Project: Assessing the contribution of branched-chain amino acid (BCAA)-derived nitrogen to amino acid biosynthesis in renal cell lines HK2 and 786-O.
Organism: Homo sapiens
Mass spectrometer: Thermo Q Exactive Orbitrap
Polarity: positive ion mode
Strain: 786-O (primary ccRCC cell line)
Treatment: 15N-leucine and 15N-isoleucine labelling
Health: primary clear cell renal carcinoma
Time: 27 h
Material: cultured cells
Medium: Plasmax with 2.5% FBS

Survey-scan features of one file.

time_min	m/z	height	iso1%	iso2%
11.04	131.081	8.2e4	-	-
11.04	155.046	8.1e4	-	-
11.04	414.195	7.7e4	-	-
11.06	192.032	3.1e5	-	-
11.06	199.990	1.4e5	-	-
11.06	374.035	1.4e5	-	-
11.06	412.112	1.3e5	-	-
11.06	140.021	1.0e5	-	-
11.06	391.161	1.0e5	-	-
11.06	183.101	8.8e4	-	-
11.08	285.118	2.7e5	-	-
11.08	213.159	7.9e4	-	-
11.10	132.101	1.5e5	-	-
11.10	538.161	1.4e5	-	-
11.10	84.063	1.2e5	-	-
11.10	286.115	1.0e5	-	-
11.10	239.982	9.1e4	-	-
11.12	151.111	1.0e5	-	-
11.12	86.096	9.2e4	-	-
11.12	111.044	9.0e4	-	-
11.12	115.075	8.2e4	-	-
11.12	235.168	7.6e4	-	-
11.14	568.182	1.5e5	-	-
11.14	129.065	1.4e5	-	-
11.14	253.998	1.2e5	-	-
11.14	117.066	1.0e5	-	-
11.14	176.989	8.0e4	-	-
11.14	150.037	7.7e4	-	-
11.16	186.076	1.0e6	-	-
11.16	365.104	5.7e5	-	-
11.16	162.112	5.1e5	-	-
11.16	174.991	2.8e5	-	-
11.16	133.080	2.8e5	-	-
11.16	199.143	1.6e5	-	-
11.16	237.169	1.5e5	-	-
11.16	540.445	1.3e5	-	-
11.16	214.005	1.1e5	-	-
11.16	173.092	1.1e5	-	-
11.16	127.111	8.4e4	-	-
11.18	88.075	7.4e5	-	-
11.18	576.191	3.5e5	-	-
11.18	263.048	2.3e5	-	-
11.18	184.059	2.2e5	-	-
11.18	198.112	1.6e5	-	-
11.18	184.106	1.2e5	-	-
11.18	367.119	1.2e5	-	-
11.18	364.120	1.0e5	-	-
11.18	174.112	9.5e4	-	-
11.18	142.116	9.4e4	-	-
11.18	449.131	9.1e4	-	-
11.18	166.026	8.9e4	-	-
11.18	234.019	8.7e4	-	-
11.18	137.115	8.1e4	-	-
11.18	177.111	7.6e4	-	-
11.21	156.041	8.6e5	-	-
11.21	184.086	3.1e5	-	-
11.21	345.104	1.7e5	-	-
11.21	246.078	1.6e5	-	-
11.21	461.137	1.1e5	-	-
11.21	143.039	7.8e4	-	-
11.23	184.061	4.4e5	-	-
11.23	271.102	1.3e5	-	-
11.23	212.080	1.3e5	-	-
11.23	367.129	7.9e4	-	-
11.25	284.031	4.6e5	-	-
11.25	232.039	2.3e5	-	-
11.25	89.059	1.4e5	-	-
11.25	268.028	1.3e5	-	-
11.25	165.113	1.3e5	-	-
11.25	247.165	1.2e5	-	-
11.25	203.955	9.8e4	-	-
11.25	170.096	9.7e4	-	-
11.25	156.079	8.4e4	-	-
11.27	124.999	4.3e5	-	-
11.27	332.184	3.6e5	29	-
11.27	340.027	2.3e5	-	-
11.27	212.127	2.2e5	-	-
11.27	141.138	1.5e5	-	-
11.27	158.165	1.5e5	-	-
11.27	86.096	1.4e5	-	-
11.27	128.143	1.3e5	-	-
11.27	100.039	1.3e5	-	-
11.27	496.419	1.3e5	-	-
11.27	167.106	1.3e5	-	-
11.27	178.023	1.0e5	-	-
11.27	218.109	1.0e5	-	-
11.27	112.069	1.0e5	-	-
11.27	170.128	9.4e4	-	-
11.27	137.154	9.1e4	-	-
11.29	98.984	8.0e5	-	-
11.29	417.141	6.2e5	-	-
11.29	185.070	5.7e5	-	-
11.29	395.159	3.0e5	-	-
11.29	222.028	2.8e5	-	-
11.29	251.054	2.4e5	-	-
11.29	336.139	2.4e5	-	-
11.29	252.047	2.4e5	-	-
11.29	367.138	1.9e5	-	-
11.29	380.335	1.7e5	-	-
11.29	389.110	1.4e5	-	-
11.29	358.120	1.4e5	-	-
11.29	495.118	1.4e5	-	-
11.29	153.090	9.9e4	-	-
11.29	306.245	8.9e4	-	-
11.31	231.097	5.6e5	-	-
11.31	388.225	2.3e5	-	-
11.31	184.091	2.1e5	-	-
11.31	139.049	1.3e5	-	-
11.31	232.094	1.3e5	-	-
11.31	166.064	1.1e5	-	-
11.31	204.086	9.9e4	-	-
11.31	233.149	9.2e4	-	-
11.31	118.065	8.1e4	-	-
11.33	184.065	9.4e5	-	-
11.33	228.036	2.2e5	-	-
11.33	212.032	1.3e5	-	-
11.33	157.097	1.2e5	-	-
11.33	311.198	1.1e5	-	-
11.33	137.070	1.1e5	-	-
11.33	252.002	9.2e4	-	-
11.33	612.179	8.4e4	-	-
11.35	184.047	5.8e5	-	-
11.35	184.096	3.8e5	-	-
11.35	335.156	1.8e5	-	-
11.35	173.020	1.4e5	-	-
11.35	256.058	1.4e5	-	-
11.35	275.257	1.2e5	-	-
11.35	334.000	1.1e5	-	-
11.35	103.086	1.0e5	-	-
11.35	201.159	9.0e4	-	-
11.35	162.928	8.2e4	-	-
11.35	163.053	7.9e4	-	-
11.37	184.003	3.1e5	-	-
11.37	284.170	1.4e5	-	-
11.37	137.983	1.2e5	-	-
11.37	197.152	9.8e4	-	-
11.39	127.111	8.7e4	-	-
11.39	172.152	7.5e4	-	-
11.42	255.064	2.1e5	-	-
11.42	336.309	1.3e5	-	-
11.42	164.091	9.0e4	-	-
11.42	112.086	8.1e4	-	-
11.42	187.143	7.9e4	-	-
11.44	98.984	8.5e5	-	-
11.44	424.361	1.5e5	-	-
11.44	212.974	9.0e4	-	-
11.44	138.066	8.8e4	-	-
11.44	85.051	8.7e4	-	-
11.44	172.109	8.6e4	-	-
11.46	190.992	1.6e5	-	-
11.46	274.909	1.3e5	-	-
11.46	100.101	1.3e5	-	-
11.46	540.445	8.4e4	-	-
11.46	614.480	8.1e4	-	-
11.48	88.075	6.2e5	-	-
11.48	162.112	4.5e5	-	-
11.48	133.080	2.1e5	-	-
11.48	306.253	1.7e5	-	-
11.48	413.264	1.4e5	-	-
11.48	234.086	1.3e5	-	-
11.48	117.091	1.1e5	-	-
11.48	300.200	1.1e5	-	-
11.48	215.023	1.0e5	-	-
11.48	260.052	9.6e4	-	-
11.48	154.058	9.0e4	-	-
11.48	310.206	8.9e4	-	-
11.48	212.010	8.7e4	-	-
11.48	202.107	7.8e4	-	-
11.50	178.058	2.0e5	-	-
11.50	220.169	1.5e5	-	-
11.50	338.265	1.1e5	-	-
11.50	419.313	1.0e5	-	-
11.50	161.095	8.0e4	-	-
11.50	276.118	8.0e4	-	-
11.50	154.122	7.9e4	-	-
11.52	184.066	5.8e5	-	-
11.52	298.095	3.0e5	-	-
11.52	350.325	1.5e5	-	-
11.52	155.106	9.8e4	-	-
11.52	236.148	9.3e4	-	-
11.52	100.123	8.9e4	-	-
11.52	245.060	8.2e4	-	-
11.54	141.113	1.0e6	-	-
11.54	250.092	2.5e5	-	-
11.54	184.143	2.0e5	-	-
11.54	245.149	1.6e5	-	-
11.54	212.081	1.4e5	-	-
11.54	137.058	1.3e5	-	-
11.54	144.992	1.2e5	-	-
11.54	378.070	1.2e5	-	-
11.54	215.124	1.1e5	-	-
11.54	276.106	9.3e4	-	-
11.54	300.036	8.7e4	-	-
11.54	214.968	8.5e4	-	-
11.56	112.050	2.0e5	-	-
11.56	301.069	1.5e5	-	-
11.56	349.066	1.5e5	-	-
11.56	143.081	1.2e5	-	-
11.58	431.071	4.1e5	-	-
11.58	212.063	1.9e5	-	-
11.58	184.140	1.5e5	-	-
11.58	260.043	1.1e5	-	-
11.58	128.106	1.1e5	-	-
11.58	234.040	1.0e5	-	-
11.60	84.044	1.0e6	-	-
11.60	342.201	1.2e5	-	-
11.60	109.064	9.0e4	-	-
11.60	299.092	9.0e4	-	-
11.60	212.178	8.9e4	-	-
11.60	205.118	7.8e4	-	-
11.60	420.161	7.6e4	-	-
11.62	193.094	7.6e5	-	-
11.62	138.054	6.7e5	-	-
11.62	348.069	4.5e5	-	-
11.62	652.050	3.6e5	37	-
11.62	106.086	2.9e5	-	-
11.62	199.083	1.7e5	-	-
11.62	308.063	1.2e5	-	-
11.62	364.120	1.2e5	-	-
11.62	423.031	1.1e5	-	-
11.62	646.033	1.1e5	-	-
11.62	224.136	1.1e5	-	-
11.62	126.054	9.1e4	-	-
11.62	251.089	7.9e4	-	-
11.65	625.113	9.1e5	33	12
11.65	630.068	8.1e5	30	-
11.65	275.102	7.9e5	-	-
11.65	422.034	4.5e5	-	-
11.65	674.032	3.0e5	27	-
11.65	144.065	2.2e5	-	-
11.65	168.065	1.6e5	-	-
11.65	301.140	9.1e4	-	-
11.65	364.340	8.6e4	-	-
11.65	91.054	8.4e4	-	-
11.67	212.042	4.7e5	-	-
11.67	405.008	2.9e5	-	-
11.67	159.065	1.1e5	-	-
11.67	187.079	1.0e5	-	-
11.67	246.132	8.8e4	-	-
11.67	153.090	8.4e4	-	-
11.69	344.226	1.1e5	-	-
11.69	262.150	8.2e4	-	-
11.69	154.058	7.9e4	-	-
11.71	104.107	6.9e5	-	-
11.71	212.124	1.2e5	-	-
11.71	102.074	8.3e4	-	-
11.73	92.070	1.2e5	-	-
11.75	274.091	1.6e5	-	-
11.75	292.101	1.3e5	-	-
11.75	129.077	1.2e5	-	-
11.75	184.048	1.1e5	-	-
11.75	168.122	1.1e5	-	-
11.75	200.200	9.6e4	-	-
11.75	226.179	8.8e4	-	-
11.75	191.127	8.3e4	-	-
11.75	327.026	7.8e4	-	-
11.77	98.984	8.4e5	-	-
11.77	156.138	3.6e5	-	-
11.77	324.058	3.2e5	-	-
11.77	136.949	1.1e5	-	-
11.77	150.127	7.7e4	-	-
11.79	615.152	2.7e5	-	-
11.79	88.050	1.0e5	-	-
11.79	388.252	7.6e4	-	-
11.81	162.928	1.4e5	-	-
11.81	184.066	1.3e5	-	-
11.81	160.096	1.0e5	-	-
11.81	155.046	8.4e4	-	-
11.83	274.909	2.0e5	-	-
11.83	137.983	1.4e5	-	-
11.83	308.885	1.2e5	-	-
11.83	302.146	9.5e4	-	-
11.83	150.026	9.2e4	-	-
11.83	143.039	9.1e4	-	-
11.83	374.856	8.2e4	-	-
11.83	105.042	8.1e4	-	-
11.86	234.917	3.0e5	-	-
11.86	405.198	2.2e5	-	-
11.86	160.180	2.0e5	-	-
11.86	348.988	1.9e5	-	-
11.86	203.222	1.7e5	-	-
11.86	242.913	9.4e4	-	-
11.86	250.117	8.1e4	-	-
11.86	144.927	7.8e4	-	-
11.88	129.138	4.9e5	-	-
11.88	202.921	3.9e5	-	-
11.88	86.096	3.5e5	-	-
11.88	147.162	2.3e5	-	-
11.88	268.892	2.0e5	-	-
11.88	168.945	1.9e5	-	-
11.88	318.899	1.0e5	-	-
11.88	104.096	9.7e4	-	-
11.88	210.169	8.8e4	-	-
11.90	105.110	9.2e5	-	-
11.90	309.202	6.2e5	19	-
11.90	104.103	1.3e5	-	-
11.90	203.955	1.2e5	-	-
11.90	254.173	1.1e5	-	-
11.90	189.073	9.1e4	-	-
11.90	82.052	8.4e4	-	-
11.92	104.110	9.5e4	-	-
11.92	159.149	9.5e4	-	-
11.94	232.139	4.2e5	-	-
11.94	335.072	2.6e5	-	-
11.94	273.300	8.9e4	-	-
11.94	218.109	8.7e4	-	-
11.94	282.203	7.5e4	-	-
11.96	178.992	2.1e5	-	-
11.96	200.974	1.8e5	-	-
11.96	240.966	1.3e5	-	-
11.96	202.068	9.3e4	-	-
11.96	306.938	8.9e4	-	-
11.98	310.234	3.9e5	22	-
11.98	279.685	2.8e5	-	-
11.98	122.081	2.5e5	-	-
11.98	316.187	1.9e5	-	-
11.98	112.112	1.9e5	-	-
11.98	350.986	1.6e5	-	-
11.98	350.229	7.7e4	-	-
12.00	162.112	5.0e5	-	-
12.00	133.080	1.8e5	-	-
12.00	228.268	1.6e5	-	-
12.00	158.096	1.2e5	-	-
12.00	277.094	8.9e4	-	-
12.00	176.988	8.6e4	-	-
12.00	209.068	7.5e4	-	-
12.03	164.929	2.8e5	-	-
12.05	264.120	6.5e5	-	-
12.05	132.114	5.4e5	-	-
12.05	342.201	1.9e5	-	-
12.05	290.145	1.5e5	-	-
12.05	280.186	1.1e5	-	-
12.05	430.070	1.0e5	-	-
12.05	297.915	8.3e4	-	-
12.05	115.088	8.2e4	-	-
12.07	130.049	1.0e6	-	-
12.07	149.057	6.6e5	-	-
12.07	147.076	5.0e5	-	-
12.07	184.065	1.2e5	-	-
12.07	142.026	1.1e5	-	-
12.09	309.086	9.1e5	-	-
12.09	171.076	1.2e5	-	-
12.09	131.046	1.2e5	-	-
12.09	206.101	9.3e4	-	-
12.11	260.127	1.5e5	-	-
12.11	163.053	7.6e4	-	-
12.13	172.096	2.6e5	-	-
12.13	293.097	1.3e5	-	-
12.13	432.279	7.6e4	-	-
12.15	158.081	2.1e5	-	-
12.15	245.055	1.1e5	-	-
12.15	550.819	9.3e4	-	-
12.15	648.794	8.4e4	-	-
12.18	204.086	4.2e5	-	-
12.18	183.974	2.6e5	-	-
12.18	160.042	1.1e5	-	-
12.18	212.060	1.1e5	-	-
12.20	216.018	7.9e4	-	-
12.20	212.065	7.9e4	-	-
12.22	338.075	4.6e5	-	-
12.22	336.893	2.9e5	-	-
12.22	144.047	1.7e5	-	-
12.22	144.065	1.3e5	-	-
12.22	212.126	1.3e5	-	-
12.22	676.749	8.4e4	-	-
12.22	326.987	8.0e4	-	-
12.24	460.822	5.8e5	-	-
12.24	140.010	4.1e5	-	-
12.24	358.874	3.3e5	-	-
12.24	191.065	2.3e5	-	-
12.24	482.804	1.8e5	-	-
12.24	138.054	1.6e5	-	-
12.24	580.781	1.2e5	-	-
12.24	256.927	9.7e4	-	-
12.24	353.919	9.5e4	-	-
12.24	125.096	8.1e4	-	-
12.24	195.968	7.7e4	-	-
12.26	218.983	8.1e5	-	-
12.26	430.860	2.7e5	-	-
12.26	373.910	2.1e5	-	-
12.26	452.842	1.7e5	-	-
12.26	558.799	1.2e5	-	-
12.26	578.773	1.1e5	-	-
12.26	678.757	1.0e5	-	-
12.26	140.081	9.5e4	-	-
12.28	438.841	7.8e5	-	-
12.28	447.066	3.0e5	-	-
12.28	275.933	1.9e5	-	-
12.28	433.885	1.6e5	-	-
12.28	139.097	1.1e5	-	-
12.28	324.058	9.9e4	-	-
12.28	252.002	7.9e4	-	-
12.28	163.097	7.8e4	-	-
12.28	111.080	7.5e4	-	-
12.30	98.984	9.8e5	-	-
12.30	240.141	5.5e5	-	-
12.30	176.961	3.6e5	-	-
12.30	416.859	3.4e5	-	-
12.30	122.071	3.2e5	-	-
12.30	142.122	1.7e5	-	-
